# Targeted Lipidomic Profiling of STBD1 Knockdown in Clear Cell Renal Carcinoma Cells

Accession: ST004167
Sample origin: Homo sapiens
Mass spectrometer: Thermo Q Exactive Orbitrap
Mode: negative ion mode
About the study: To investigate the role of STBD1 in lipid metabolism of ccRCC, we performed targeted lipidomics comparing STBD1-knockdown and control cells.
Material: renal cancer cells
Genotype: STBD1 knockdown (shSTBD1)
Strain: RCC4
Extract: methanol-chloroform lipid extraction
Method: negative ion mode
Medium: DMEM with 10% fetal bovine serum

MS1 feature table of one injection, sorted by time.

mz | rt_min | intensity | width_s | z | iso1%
522.3228 | 5.85 | 1.7e4 | 6 | - | -
885.4908 | 5.85 | 1.4e4 | 22 | - | -
459.3279 | 5.85 | 1.2e4 | 11 | - | -
485.3486 | 5.88 | 1.2e4 | 54 | - | -
260.8739 | 5.93 | 1.2e4 | 72 | - | -
1341.7734 | 5.98 | 1.8e4 | 8 | - | -
844.5222 | 6.01 | 2.3e4 | 29 | - | -
384.8628 | 6.01 | 1.2e4 | 13 | - | -
805.5042 | 6.06 | 3.0e4 | 19 | 1 | 58
743.4873 | 6.09 | 2.1e4 | 13 | 1 | 43
520.3778 | 6.09 | 1.7e4 | 10 | - | -
610.4453 | 6.09 | 1.2e4 | 13 | - | -
1137.6891 | 6.12 | 2.4e4 | 6 | 1 | 88
843.5193 | 6.14 | 3.4e4 | 38 | - | -
905.5192 | 6.14 | 2.2e4 | 6 | - | -
459.3275 | 6.19 | 4.2e4 | 8 | 1 | 42
495.3042 | 6.19 | 2.3e4 | 6 | - | -
836.5657 | 6.22 | 1.6e4 | 19 | 1 | 46
820.5715 | 6.25 | 6.3e4 | 9 | 1 | 41
769.5029 | 6.25 | 4.9e4 | 25 | 1 | 52
432.8656 | 6.27 | 1.6e4 | 63 | - | -
927.5371 | 6.27 | 1.3e4 | 14 | - | -
568.8403 | 6.30 | 1.8e4 | 22 | - | -
846.5863 | 6.33 | 2.0e4 | 17 | 1 | 49
854.8299 | 6.33 | 1.4e4 | 17 | - | -
272.2315 | 6.33 | 1.2e4 | 62 | - | -
780.8267 | 6.33 | 1.2e4 | 33 | - | -
855.5038 | 6.38 | 4.7e4 | 9 | 1 | 65
693.4717 | 6.38 | 1.9e4 | 6 | - | -
818.5556 | 6.38 | 1.3e4 | 17 | - | -
869.5345 | 6.41 | 3.2e4 | 25 | - | -
1167.7013 | 6.41 | 2.3e4 | 8 | 1 | 59
796.5191 | 6.43 | 4.6e4 | 45 | 1 | 43
861.4901 | 6.43 | 3.0e4 | 22 | - | -
929.4773 | 6.43 | 2.0e4 | 22 | - | -
831.5058 | 6.46 | 1.7e4 | 11 | - | -
949.5084 | 6.48 | 3.2e4 | 6 | - | -
231.9173 | 6.48 | 1.3e4 | 9 | - | -
487.3221 | 6.51 | 2.0e4 | 81 | - | -
229.1081 | 6.51 | 1.6e4 | 25 | - | -
474.2865 | 6.51 | 1.3e4 | 31 | - | -
216.1319 | 6.51 | 1.2e4 | 11 | - | -
289.1295 | 6.51 | 1.2e4 | 46 | - | -
1370.7802 | 6.54 | 4.1e4 | 8 | 1 | 65
877.4764 | 6.54 | 2.8e4 | 19 | - | -
1414.7493 | 6.54 | 2.0e4 | 6 | - | -
758.5337 | 6.54 | 1.8e4 | 14 | - | -
226.9662 | 6.54 | 1.5e4 | 13 | - | -
1490.7617 | 6.56 | 1.4e5 | 8 | 1 | 59
955.4928 | 6.56 | 1.1e5 | 19 | 1 | 43
719.4871 | 6.56 | 1.0e5 | 18 | 1 | 44
1558.7484 | 6.56 | 6.2e4 | 8 | 1 | 60
1235.9917 | 6.56 | 3.2e4 | 23 | - | -
1412.7427 | 6.56 | 3.1e4 | 6 | - | -
1159.4554 | 6.56 | 2.3e4 | 18 | - | -
879.4765 | 6.56 | 1.7e4 | 16 | - | -
303.1452 | 6.56 | 1.4e4 | 31 | - | -
1040.6373 | 6.59 | 5.3e4 | 6 | - | -
1023.4807 | 6.59 | 5.2e4 | 21 | - | -
1091.4675 | 6.59 | 3.2e4 | 21 | 1 | 69
862.4936 | 6.59 | 2.4e4 | 21 | - | -
267.1968 | 6.59 | 2.0e4 | 87 | - | -
331.1765 | 6.59 | 1.8e4 | 13 | - | -
229.1808 | 6.59 | 1.6e4 | 61 | - | -
343.2492 | 6.59 | 1.4e4 | 14 | - | -
946.4664 | 6.59 | 1.3e4 | 6 | - | -
1365.9754 | 6.62 | 2.0e4 | 79 | - | -
761.5455 | 6.65 | 3.0e4 | 8 | - | -
338.1975 | 6.65 | 1.9e4 | 24 | - | -
373.2232 | 6.65 | 1.6e4 | 33 | - | -
243.1237 | 6.65 | 1.5e4 | 33 | - | -
341.2699 | 6.65 | 1.4e4 | 54 | - | -
211.0611 | 6.65 | 1.4e4 | 13 | - | -
652.4564 | 6.67 | 6.1e4 | 12 | 1 | 40
243.9529 | 6.67 | 6.0e4 | 108 | - | -
1423.6560 | 6.67 | 6.0e4 | 8 | - | -
1209.6648 | 6.67 | 5.9e4 | 8 | - | -
1277.6537 | 6.67 | 5.3e4 | 7 | - | -
1167.7011 | 6.67 | 4.8e4 | 8 | - | -
678.4718 | 6.67 | 4.2e4 | 12 | - | -
1211.6666 | 6.67 | 3.5e4 | 8 | - | -
294.9513 | 6.67 | 2.9e4 | 26 | - | -
1345.6399 | 6.67 | 2.4e4 | 8 | - | -
222.8778 | 6.67 | 2.3e4 | 83 | - | -
945.4637 | 6.67 | 2.2e4 | 23 | - | -
355.1582 | 6.67 | 2.2e4 | 24 | - | -
227.0924 | 6.67 | 1.9e4 | 37 | - | -
878.4802 | 6.67 | 1.6e4 | 19 | - | -
764.5227 | 6.67 | 1.4e4 | 20 | - | -
378.1535 | 6.67 | 1.3e4 | 19 | - | -
214.1446 | 6.67 | 1.3e4 | 28 | - | -
745.5032 | 6.70 | 1.4e5 | 26 | - | -
1355.6682 | 6.70 | 1.2e5 | 8 | 1 | 77
1024.4840 | 6.70 | 2.9e4 | 19 | - | -
1236.6788 | 6.70 | 2.5e4 | 7 | - | -
756.5188 | 6.70 | 2.1e4 | 18 | - | -
253.1446 | 6.70 | 1.6e4 | 12 | - | -
919.4403 | 6.70 | 1.6e4 | 18 | - | -
806.4977 | 6.70 | 1.5e4 | 8 | - | -
409.3113 | 6.73 | 4.3e4 | 6 | - | -
1380.8001 | 6.73 | 2.7e4 | 8 | - | -
219.0871 | 6.73 | 1.6e4 | 31 | - | -
219.8783 | 6.73 | 1.3e4 | 21 | - | -
795.5173 | 6.75 | 8.3e4 | 36 | - | -
1066.6532 | 6.78 | 7.5e4 | 8 | 1 | 57
746.5061 | 6.78 | 6.7e4 | 23 | 1 | 30
500.8531 | 6.78 | 1.8e4 | 60 | - | -
708.8280 | 6.78 | 1.5e4 | 21 | - | -
939.4752 | 6.78 | 1.3e4 | 8 | 1 | 74
724.8727 | 6.81 | 2.5e4 | 69 | - | -
325.8623 | 6.81 | 1.9e4 | 70 | - | -
390.9019 | 6.81 | 1.8e4 | 23 | - | -
498.9147 | 6.81 | 1.8e4 | 29 | - | -
604.8727 | 6.81 | 1.3e4 | 23 | - | -
787.5224 | 6.84 | 1.2e5 | 10 | 1 | 48
923.4973 | 6.84 | 4.4e4 | 8 | - | -
991.4839 | 6.84 | 2.6e4 | 7 | - | -
659.5140 | 6.84 | 2.6e4 | 10 | - | -
781.4883 | 6.84 | 2.5e4 | 7 | 1 | 48
845.4812 | 6.84 | 2.2e4 | 6 | - | -
709.5061 | 6.84 | 2.1e4 | 12 | - | -
660.5172 | 6.84 | 2.0e4 | 7 | - | -
228.1602 | 6.84 | 1.8e4 | 41 | - | -
792.8619 | 6.84 | 1.5e4 | 13 | - | -
564.4036 | 6.86 | 1.2e5 | 12 | 1 | 34
878.5857 | 6.86 | 1.0e5 | 8 | 1 | 56
855.5097 | 6.86 | 8.1e4 | 10 | 1 | 39
889.5169 | 6.86 | 3.5e4 | 37 | 1 | 86
845.5346 | 6.86 | 3.4e4 | 24 | 1 | 64
777.4936 | 6.86 | 2.6e4 | 8 | - | -
734.4765 | 6.86 | 2.4e4 | 8 | - | -
868.5573 | 6.86 | 2.3e4 | 6 | - | -
590.4195 | 6.86 | 2.0e4 | 8 | - | -
226.9624 | 6.86 | 1.6e4 | 23 | - | -
632.3909 | 6.86 | 1.6e4 | 10 | - | -
636.8272 | 6.86 | 1.4e4 | 26 | - | -
820.5670 | 6.86 | 1.4e4 | 6 | - | -
537.9006 | 6.86 | 1.3e4 | 28 | - | -
506.8616 | 6.86 | 1.2e4 | 11 | - | -
946.5716 | 6.89 | 2.5e4 | 6 | - | -
813.4918 | 6.89 | 2.2e4 | 21 | 1 | 50
1177.7213 | 6.89 | 2.2e4 | 6 | - | -
501.8619 | 6.89 | 1.4e4 | 21 | - | -
462.8794 | 6.89 | 1.3e4 | 23 | - | -
822.5352 | 6.92 | 1.6e5 | 20 | 1 | 28
958.5083 | 6.92 | 1.6e4 | 15 | - | -
298.8873 | 6.92 | 1.2e4 | 24 | - | -
975.5227 | 6.94 | 5.3e4 | 8 | 1 | 56
458.8896 | 6.94 | 1.7e4 | 23 | - | -
1111.4969 | 6.94 | 1.5e4 | 8 | - | -
398.8867 | 6.94 | 1.4e4 | 28 | - | -
201.9404 | 6.94 | 1.2e4 | 15 | - | -
1424.7881 | 6.97 | 7.5e4 | 8 | 1 | 84
275.8796 | 6.97 | 1.7e4 | 15 | - | -
532.8662 | 6.97 | 1.5e4 | 31 | - | -
458.8626 | 6.97 | 1.2e4 | 15 | - | -
370.8866 | 6.97 | 1.2e4 | 24 | - | -
790.4855 | 7.00 | 1.5e5 | 13 | 1 | 48
858.4734 | 7.00 | 7.7e4 | 11 | 1 | 53
875.4921 | 7.00 | 3.0e4 | 15 | - | -
994.4475 | 7.00 | 2.8e4 | 8 | - | -
780.4567 | 7.00 | 2.8e4 | 8 | - | -
794.5562 | 7.00 | 2.7e4 | 6 | - | -
300.9024 | 7.00 | 1.8e4 | 26 | - | -
786.8434 | 7.00 | 1.7e4 | 54 | - | -
949.5116 | 7.02 | 5.2e4 | 10 | 1 | 46
926.4608 | 7.02 | 4.7e4 | 11 | 1 | 47
806.4991 | 7.02 | 3.9e4 | 15 | - | -
803.5093 | 7.02 | 3.6e4 | 10 | 1 | 65
735.5216 | 7.02 | 3.3e4 | 10 | - | -
365.8876 | 7.02 | 2.2e4 | 23 | - | -
376.9036 | 7.02 | 2.1e4 | 51 | - | -
712.4687 | 7.02 | 2.0e4 | 12 | - | -
213.0148 | 7.02 | 1.6e4 | 88 | - | -
219.0662 | 7.02 | 1.5e4 | 15 | - | -
543.4382 | 7.05 | 1.4e5 | 8 | 1 | 44
881.5250 | 7.05 | 1.2e5 | 10 | 1 | 43
904.6006 | 7.05 | 9.6e4 | 8 | 1 | 75
518.4149 | 7.05 | 9.5e4 | 8 | 1 | 55
685.5289 | 7.05 | 5.8e4 | 8 | 1 | 39
640.4253 | 7.05 | 5.7e4 | 8 | - | -
641.4287 | 7.05 | 4.6e4 | 6 | - | -
560.3684 | 7.05 | 4.0e4 | 6 | - | -
736.5245 | 7.05 | 3.9e4 | 6 | - | -
972.5871 | 7.05 | 3.7e4 | 6 | 1 | 43
411.2209 | 7.05 | 3.7e4 | 10 | - | -
1017.4994 | 7.05 | 3.3e4 | 11 | - | -
1397.2649 | 7.05 | 2.4e4 | 10 | - | -
871.4961 | 7.05 | 2.3e4 | 10 | - | -
939.4842 | 7.05 | 2.2e4 | 10 | - | -
485.3483 | 7.05 | 2.1e4 | 28 | - | -
250.9814 | 7.05 | 1.8e4 | 23 | - | -
848.4443 | 7.05 | 1.8e4 | 11 | - | -
916.4325 | 7.05 | 1.7e4 | 6 | - | -
957.5064 | 7.05 | 1.6e4 | 23 | - | -
257.1393 | 7.05 | 1.6e4 | 33 | - | -
203.0598 | 7.05 | 1.4e4 | 33 | - | -
432.8654 | 7.05 | 1.3e4 | 29 | - | -
1221.7090 | 7.08 | 1.2e5 | 8 | 1 | 58
1289.6956 | 7.08 | 5.7e4 | 7 | - | -
